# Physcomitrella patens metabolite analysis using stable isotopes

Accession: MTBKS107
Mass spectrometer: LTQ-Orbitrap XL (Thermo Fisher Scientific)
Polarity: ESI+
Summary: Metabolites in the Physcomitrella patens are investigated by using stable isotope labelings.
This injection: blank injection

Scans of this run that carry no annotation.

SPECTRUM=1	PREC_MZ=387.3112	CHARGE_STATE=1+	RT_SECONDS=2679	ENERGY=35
151.0751 15%; 135.0852 100%; 133.0205 12%; 119.0405 13%
//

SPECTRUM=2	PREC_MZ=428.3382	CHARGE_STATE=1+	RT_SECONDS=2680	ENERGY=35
411.2145 14%; 406.0298 4%; 405.2614 17%; 404.1546 4%
397.2474 5%; 388.2992 30%; 387.2662 14%; 383.3430 7%
358.2515 8%; 341.0999 100%; 237.1642 3%
//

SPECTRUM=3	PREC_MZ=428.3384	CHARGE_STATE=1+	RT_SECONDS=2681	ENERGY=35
404.8580 48%; 404.0642 17%; 387.3319 100%; 386.7168 10%
341.1393 7%
//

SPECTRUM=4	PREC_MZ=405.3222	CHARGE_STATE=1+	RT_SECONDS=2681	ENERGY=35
396.0313 17%; 388.3913 24%; 387.3666 100%; 373.3745 6%
369.2878 7%; 363.1769 5%; 361.1056 7%; 359.9678 7%
358.8690 4%; 356.0355 3%; 347.2830 4%; 342.3559 35%
341.2590 3%; 314.7734 9%; 305.2944 6%; 239.1193 5%
235.2222 4%; 208.2387 4%; 195.1149 8%; 184.0558 5%
155.1529 8%; 143.0327 3%; 121.1540 4%
//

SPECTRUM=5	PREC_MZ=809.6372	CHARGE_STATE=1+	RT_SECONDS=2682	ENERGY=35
795.0683 17%; 792.7267 100%; 778.2295 33%; 766.0076 25%
764.2968 13%; 709.3530 75%; 653.4062 63%; 535.4347 23%
509.2229 32%; 451.0987 37%; 441.4229 14%; 357.9379 23%
282.9643 23%
//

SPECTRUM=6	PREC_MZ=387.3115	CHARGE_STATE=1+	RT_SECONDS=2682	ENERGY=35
151.0736 16%; 135.0743 100%; 133.1037 13%; 119.1091 13%
//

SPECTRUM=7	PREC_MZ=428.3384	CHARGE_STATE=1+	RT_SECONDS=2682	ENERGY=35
411.1387 20%; 405.6513 13%; 404.7072 13%; 388.4294 24%
387.3056 20%; 383.1980 12%; 359.0333 5%; 358.2351 10%
341.0352 100%
//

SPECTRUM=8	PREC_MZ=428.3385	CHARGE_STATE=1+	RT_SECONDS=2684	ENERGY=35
404.7321 57%; 403.6872 3%; 387.2201 100%; 341.1519 8%
//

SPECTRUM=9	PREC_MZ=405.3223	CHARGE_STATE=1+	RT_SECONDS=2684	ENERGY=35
405.3180 7%; 388.2391 27%; 387.2752 100%; 376.9117 8%
369.1057 4%; 362.9381 14%; 360.1050 15%; 356.1009 7%
352.4107 5%; 342.1961 42%; 333.0335 5%; 327.3452 6%
305.1547 8%; 269.3192 3%; 260.7750 4%; 181.1913 6%
155.1470 12%; 137.1316 3%
//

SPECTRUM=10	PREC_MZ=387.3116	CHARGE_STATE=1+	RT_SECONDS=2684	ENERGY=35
151.0662 16%; 135.0878 100%; 133.0654 13%; 119.0875 13%
//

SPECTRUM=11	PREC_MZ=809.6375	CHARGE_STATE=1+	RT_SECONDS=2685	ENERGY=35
791.6121 100%; 774.1247 65%; 750.2390 19%; 723.5734 46%
712.1880 55%; 698.5541 14%; 620.4973 35%; 454.4751 20%
453.4899 41%; 393.2349 27%; 392.4127 47%; 282.9919 53%
//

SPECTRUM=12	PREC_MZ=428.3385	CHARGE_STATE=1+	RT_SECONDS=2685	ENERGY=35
411.3899 14%; 405.6544 10%; 404.7163 8%; 388.3325 27%
387.2722 17%; 383.3711 6%; 382.6548 4%; 341.1180 100%
//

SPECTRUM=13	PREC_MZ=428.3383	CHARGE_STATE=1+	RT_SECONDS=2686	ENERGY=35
387.2106 100%; 341.1156 6%
//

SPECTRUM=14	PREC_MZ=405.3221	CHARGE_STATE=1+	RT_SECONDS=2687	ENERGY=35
402.8224 4%; 401.1212 4%; 395.7362 5%; 388.2996 18%
387.2608 100%; 374.0312 6%; 361.2090 11%; 356.1324 13%
349.1506 5%; 347.2553 6%; 342.9935 3%; 342.3189 21%
300.2974 3%; 281.3057 5%; 249.2208 8%; 237.1746 4%
201.0601 4%; 195.0511 8%; 172.9425 6%; 155.1599 6%
129.0667 3%
//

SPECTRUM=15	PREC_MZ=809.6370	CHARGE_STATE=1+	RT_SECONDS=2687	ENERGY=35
800.9312 100%; 792.7551 36%; 774.9903 43%; 764.2881 21%
697.9224 28%; 641.7022 54%; 640.2778 30%; 625.4818 20%
612.6649 15%; 548.5425 63%; 528.5552 36%; 513.1925 68%
508.1548 51%; 306.8635 12%; 253.2692 10%
//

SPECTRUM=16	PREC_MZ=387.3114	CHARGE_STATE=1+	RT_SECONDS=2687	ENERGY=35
151.1427 16%; 135.0385 100%; 133.0730 12%; 119.0374 13%
//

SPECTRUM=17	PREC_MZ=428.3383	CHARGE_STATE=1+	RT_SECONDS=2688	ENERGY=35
411.3451 15%; 405.7383 17%; 388.3049 39%; 387.2263 15%
383.3302 5%; 357.6842 5%; 341.0783 100%; 337.3137 5%
//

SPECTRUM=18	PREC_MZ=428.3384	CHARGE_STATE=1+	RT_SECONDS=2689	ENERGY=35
404.6950 47%; 403.9120 8%; 387.2270 100%; 341.0820 5%
//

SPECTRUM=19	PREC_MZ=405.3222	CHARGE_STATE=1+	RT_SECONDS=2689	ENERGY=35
396.1547 4%; 389.3537 3%; 388.3691 33%; 387.4787 100%
377.2557 4%; 369.0960 6%; 359.4186 15%; 356.1562 4%
355.4244 6%; 347.3748 11%; 344.9237 8%; 342.3339 27%
341.3351 8%; 337.2300 3%; 328.6918 5%; 327.2463 11%
318.9999 5%; 303.3076 7%; 295.3084 10%; 278.1382 6%
277.1244 4%; 266.9592 4%; 257.2907 4%; 250.1891 4%
233.0562 11%; 183.1284 3%; 138.1808 5%
//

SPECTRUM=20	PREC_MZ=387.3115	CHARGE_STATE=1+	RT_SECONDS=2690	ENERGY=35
151.0823 16%; 135.0655 100%; 133.0623 12%; 119.1266 12%
//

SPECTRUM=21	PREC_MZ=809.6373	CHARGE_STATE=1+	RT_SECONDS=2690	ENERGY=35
793.1151 100%; 792.4291 36%; 778.3118 71%; 774.2936 44%
769.0985 18%; 736.5654 46%; 729.4694 24%; 725.3693 47%
722.8047 32%; 564.1182 13%; 563.2849 32%; 546.3131 16%
542.2931 29%; 530.0556 18%; 498.2814 27%; 483.3113 13%
435.9940 58%; 424.3122 27%; 281.0504 30%; 265.1366 14%
//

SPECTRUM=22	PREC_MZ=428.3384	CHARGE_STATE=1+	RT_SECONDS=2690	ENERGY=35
411.2675 15%; 405.9840 14%; 405.1719 8%; 388.3437 26%
387.3421 20%; 358.4288 10%; 341.1583 100%
//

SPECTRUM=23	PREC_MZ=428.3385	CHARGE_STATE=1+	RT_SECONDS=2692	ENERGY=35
404.7888 49%; 403.8671 10%; 387.2318 100%; 341.0574 6%
//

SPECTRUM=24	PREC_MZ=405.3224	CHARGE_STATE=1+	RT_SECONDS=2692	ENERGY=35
399.1479 11%; 396.8339 14%; 396.2231 31%; 388.3831 38%
387.3515 100%; 386.3546 8%; 384.2486 13%; 377.2430 7%
369.3187 19%; 364.3142 5%; 361.3065 7%; 360.1579 5%
347.1648 21%; 345.2388 12%; 342.2419 49%; 341.0146 9%
329.3124 8%; 327.2475 6%; 319.3655 7%; 306.2482 5%
299.2153 10%; 267.3321 9%; 225.9901 5%; 180.9278 4%
176.9926 4%; 162.8691 8%; 155.2031 13%; 131.0541 6%
//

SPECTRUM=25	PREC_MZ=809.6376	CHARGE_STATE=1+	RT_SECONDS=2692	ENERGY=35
793.2205 67%; 792.5179 25%; 750.6703 32%; 724.2798 38%
707.5325 13%; 595.7482 13%; 567.6370 18%; 557.2973 15%
531.9247 50%; 517.2717 32%; 504.6794 100%; 371.1884 52%
//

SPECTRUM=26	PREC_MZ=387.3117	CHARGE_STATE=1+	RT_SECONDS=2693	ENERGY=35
151.1421 17%; 135.0576 100%; 133.0727 12%; 119.0534 13%
//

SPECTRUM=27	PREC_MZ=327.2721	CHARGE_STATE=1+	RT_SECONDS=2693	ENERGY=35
309.1896 100%; 291.2235 5%; 233.0593 7%; 229.1367 4%
227.1648 6%; 215.1078 6%; 213.1638 5%; 129.1625 4%
//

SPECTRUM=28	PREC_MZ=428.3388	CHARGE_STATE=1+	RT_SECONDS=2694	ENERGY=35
404.7407 50%; 403.7246 4%; 387.2124 100%; 341.0868 7%
//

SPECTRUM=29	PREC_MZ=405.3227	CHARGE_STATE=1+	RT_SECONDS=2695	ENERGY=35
388.2665 82%; 387.3295 100%; 386.6888 31%; 377.2834 6%
368.8061 8%; 362.2726 6%; 361.2439 6%; 349.1167 36%
342.2174 16%; 335.3533 11%; 328.6884 25%; 327.6557 15%
323.3267 8%; 317.1852 6%; 294.9341 10%; 277.0841 6%
267.1891 11%; 251.1361 13%; 241.9079 8%; 216.9693 17%
212.9452 15%; 207.2377 6%; 203.1862 8%; 199.0834 16%
182.1214 6%; 159.1865 9%; 155.1199 11%; 151.1118 10%
//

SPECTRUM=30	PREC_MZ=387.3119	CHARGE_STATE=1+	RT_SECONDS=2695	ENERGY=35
151.0582 16%; 135.0608 100%; 133.0650 12%; 119.0617 14%
//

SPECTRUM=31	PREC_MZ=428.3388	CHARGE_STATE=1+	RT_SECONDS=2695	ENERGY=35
411.2977 15%; 410.2074 3%; 406.0138 11%; 405.3893 14%
388.3305 38%; 387.1475 12%; 384.2199 3%; 383.3115 12%
358.7980 6%; 358.1685 11%; 341.0570 100%; 267.3112 4%
//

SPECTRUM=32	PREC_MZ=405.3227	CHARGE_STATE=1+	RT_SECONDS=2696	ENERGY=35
398.1778 8%; 390.1421 4%; 389.2888 9%; 388.4471 100%
387.7183 35%; 375.1261 38%; 371.1790 10%; 370.2716 6%
365.1674 51%; 361.0598 6%; 360.2560 22%; 356.7888 38%
348.3499 11%; 347.1742 6%; 345.2427 9%; 343.2874 21%
341.2581 7%; 335.3400 11%; 329.0378 6%; 327.9906 8%
315.1689 6%; 312.2482 7%; 303.1049 5%; 260.2124 5%
251.9913 4%; 249.1860 12%; 154.8802 6%; 126.9715 4%
//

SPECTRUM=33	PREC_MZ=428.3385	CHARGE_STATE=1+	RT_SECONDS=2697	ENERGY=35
405.0820 19%; 404.4352 38%; 387.2448 100%; 341.0263 10%
//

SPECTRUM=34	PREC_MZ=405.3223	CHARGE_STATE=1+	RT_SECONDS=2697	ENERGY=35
396.4763 13%; 388.2715 32%; 387.2134 100%; 370.0078 7%
369.3175 9%; 360.1070 8%; 355.0918 6%; 347.2559 3%
343.3666 8%; 329.3282 10%; 327.1629 5%; 310.2725 6%
301.8272 4%; 291.1035 5%; 279.1395 4%; 271.2089 8%
265.0435 9%; 255.0690 4%; 253.1902 4%; 226.1454 4%
215.1991 4%; 214.2350 6%; 211.2348 4%; 181.9088 4%
155.0219 4%; 154.1783 5%; 135.0304 9%; 133.1349 3%
//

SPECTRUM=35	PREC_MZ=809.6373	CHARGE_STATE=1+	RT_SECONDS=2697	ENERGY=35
792.6310 100%; 783.4174 27%; 774.0902 13%; 752.5197 11%
750.3945 27%; 747.5565 25%; 641.0029 23%; 625.4437 7%
595.3616 13%; 505.2928 24%; 460.1019 16%; 456.2562 7%
443.4594 19%; 421.3087 7%; 405.2420 27%; 306.1378 21%
285.0879 15%
//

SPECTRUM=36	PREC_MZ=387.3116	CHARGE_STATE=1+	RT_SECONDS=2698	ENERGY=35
151.1346 16%; 135.0843 100%; 133.1146 12%; 119.0902 12%
//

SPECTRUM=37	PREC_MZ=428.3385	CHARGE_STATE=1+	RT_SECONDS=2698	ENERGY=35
420.8613 3%; 411.3484 14%; 405.9370 15%; 405.0112 11%
404.1768 10%; 388.2416 33%; 387.2716 21%; 383.4059 10%
340.9993 100%
//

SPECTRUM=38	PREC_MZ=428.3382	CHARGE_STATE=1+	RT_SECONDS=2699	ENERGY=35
404.7135 55%; 387.1935 100%; 341.0872 5%
//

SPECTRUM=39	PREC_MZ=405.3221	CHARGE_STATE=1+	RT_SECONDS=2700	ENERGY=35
403.3346 4%; 396.0066 16%; 388.2270 31%; 387.2731 100%
377.3811 3%; 371.2987 4%; 369.3878 3%; 363.7010 7%
356.3396 16%; 355.3911 4%; 342.2468 18%; 338.3315 8%
333.0134 10%; 325.3288 4%; 319.1884 4%; 233.2665 3%
230.8140 7%; 211.0348 4%; 196.0864 4%; 174.8733 7%
153.1759 3%
//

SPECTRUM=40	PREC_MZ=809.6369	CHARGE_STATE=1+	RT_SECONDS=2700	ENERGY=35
793.6760 46%; 792.4595 100%; 764.4835 77%; 760.9837 40%
742.9222 63%; 736.5472 55%; 698.2530 27%; 694.2717 25%
617.0773 65%; 613.2780 21%; 587.9294 27%; 579.6185 45%
561.2599 58%; 512.4204 16%; 370.8629 27%
//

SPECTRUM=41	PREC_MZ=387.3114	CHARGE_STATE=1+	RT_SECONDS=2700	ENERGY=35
151.0400 16%; 135.0972 100%; 133.0729 12%; 119.0737 13%
//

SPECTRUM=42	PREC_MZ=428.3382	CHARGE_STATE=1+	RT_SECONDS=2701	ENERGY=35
411.2139 10%; 405.9117 17%; 404.8931 11%; 397.0483 3%
388.2592 19%; 387.3754 23%; 383.2187 7%; 358.4421 12%
341.0652 100%
//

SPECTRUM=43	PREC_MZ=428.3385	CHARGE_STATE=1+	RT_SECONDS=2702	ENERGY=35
404.7427 46%; 403.9191 11%; 387.2425 100%; 341.0857 7%
//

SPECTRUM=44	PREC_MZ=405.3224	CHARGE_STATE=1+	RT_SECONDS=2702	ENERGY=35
395.9910 14%; 388.2870 24%; 387.1371 100%; 360.1371 5%
359.0014 6%; 356.1823 5%; 355.2018 16%; 347.3801 4%
327.2791 4%; 312.2162 4%; 300.3353 5%; 283.0979 5%
265.1292 4%; 250.8575 9%; 219.2548 4%; 155.0176 7%
//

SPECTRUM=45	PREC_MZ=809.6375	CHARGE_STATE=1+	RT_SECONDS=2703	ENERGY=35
794.5003 100%; 792.1149 11%; 768.1130 39%; 764.4207 39%
761.7330 31%; 752.3324 18%; 747.9042 11%; 673.2913 19%
629.7533 14%; 524.6545 24%; 507.0314 23%; 406.1727 11%
405.1639 45%; 381.2194 35%; 377.8820 27%; 371.2078 24%
234.2460 12%
//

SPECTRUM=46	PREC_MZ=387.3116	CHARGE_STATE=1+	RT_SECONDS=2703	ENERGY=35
151.0359 16%; 135.0445 100%; 133.0878 13%; 119.0474 13%
//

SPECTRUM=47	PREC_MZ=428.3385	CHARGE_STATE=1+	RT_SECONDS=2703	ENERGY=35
411.0164 8%; 405.8648 7%; 404.7811 12%; 388.2460 17%
387.3453 14%; 386.6635 4%; 383.2957 5%; 358.4382 12%
341.0822 100%
//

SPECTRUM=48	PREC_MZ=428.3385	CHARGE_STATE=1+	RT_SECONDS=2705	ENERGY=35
404.7384 46%; 404.1077 8%; 403.4489 4%; 387.1950 100%
341.0474 6%
//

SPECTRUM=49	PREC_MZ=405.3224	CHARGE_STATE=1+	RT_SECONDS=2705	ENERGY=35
391.4662 5%; 388.3012 31%; 387.2140 100%; 385.1385 4%
377.0717 5%; 362.4002 3%; 356.3752 4%; 349.3136 4%
347.2433 3%; 345.3462 7%; 342.2867 6%; 331.3966 3%
328.1520 6%; 307.0948 3%; 293.3260 3%; 270.8241 8%
176.1588 3%; 155.0186 7%
//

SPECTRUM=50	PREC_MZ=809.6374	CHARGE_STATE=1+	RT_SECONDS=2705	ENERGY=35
792.6018 100%; 774.8876 62%; 774.1993 81%; 761.4932 79%
746.3504 30%; 661.4929 56%; 638.4316 33%; 613.6467 38%
537.4305 30%; 525.0705 60%; 513.7224 26%; 487.2905 23%
460.1860 29%; 435.3969 45%; 427.1757 30%; 414.9294 46%
399.7723 33%; 313.1381 16%; 255.0920 75%
//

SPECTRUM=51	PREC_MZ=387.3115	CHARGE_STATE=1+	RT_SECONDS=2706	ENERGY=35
151.0268 16%; 135.1044 100%; 133.0171 12%; 119.0912 13%
//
